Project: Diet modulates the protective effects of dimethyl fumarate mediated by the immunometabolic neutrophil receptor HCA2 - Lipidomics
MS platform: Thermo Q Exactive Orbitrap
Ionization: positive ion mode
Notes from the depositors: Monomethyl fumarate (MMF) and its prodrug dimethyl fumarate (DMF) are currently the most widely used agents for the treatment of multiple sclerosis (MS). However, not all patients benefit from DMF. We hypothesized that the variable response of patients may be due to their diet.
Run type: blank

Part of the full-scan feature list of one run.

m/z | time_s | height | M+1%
1071.838 | 1675 | 1.7e4 | -
489.146 | 1675 | 1.7e4 | -
641.840 | 1676 | 2.1e4 | -
1111.793 | 1676 | 2.1e4 | -
873.839 | 1676 | 2.0e4 | -
1077.798 | 1676 | 1.9e4 | -
416.051 | 1676 | 1.8e4 | -
722.506 | 1676 | 1.8e4 | -
604.622 | 1676 | 1.6e4 | -
680.868 | 1678 | 2.1e4 | -
911.810 | 1678 | 1.9e4 | -
645.599 | 1678 | 1.8e4 | -
1020.799 | 1679 | 2.8e4 | -
760.223 | 1679 | 1.9e4 | -
607.511 | 1679 | 1.7e4 | -
805.843 | 1680 | 1.9e4 | -
734.881 | 1680 | 1.7e4 | -
815.877 | 1682 | 2.6e4 | -
469.330 | 1683 | 2.3e4 | -
622.604 | 1683 | 1.9e4 | -
481.854 | 1685 | 2.1e4 | -
569.943 | 1685 | 1.7e4 | -
510.924 | 1685 | 1.7e4 | -
813.848 | 1686 | 2.6e4 | -
915.830 | 1687 | 2.8e4 | -
1210.797 | 1687 | 1.9e4 | -
632.586 | 1687 | 1.9e4 | -
1049.766 | 1687 | 1.8e4 | -
709.875 | 1688 | 2.0e4 | -
1222.996 | 1688 | 2.0e4 | -
576.524 | 1688 | 1.9e4 | -
731.901 | 1688 | 1.5e4 | -
709.826 | 1690 | 2.4e4 | -
431.918 | 1690 | 2.0e4 | -
900.786 | 1691 | 3.1e4 | -
802.869 | 1691 | 2.3e4 | -
579.580 | 1691 | 1.8e4 | -
1223.283 | 1691 | 1.8e4 | -
799.679 | 1691 | 1.7e4 | -
1062.804 | 1693 | 2.7e4 | -
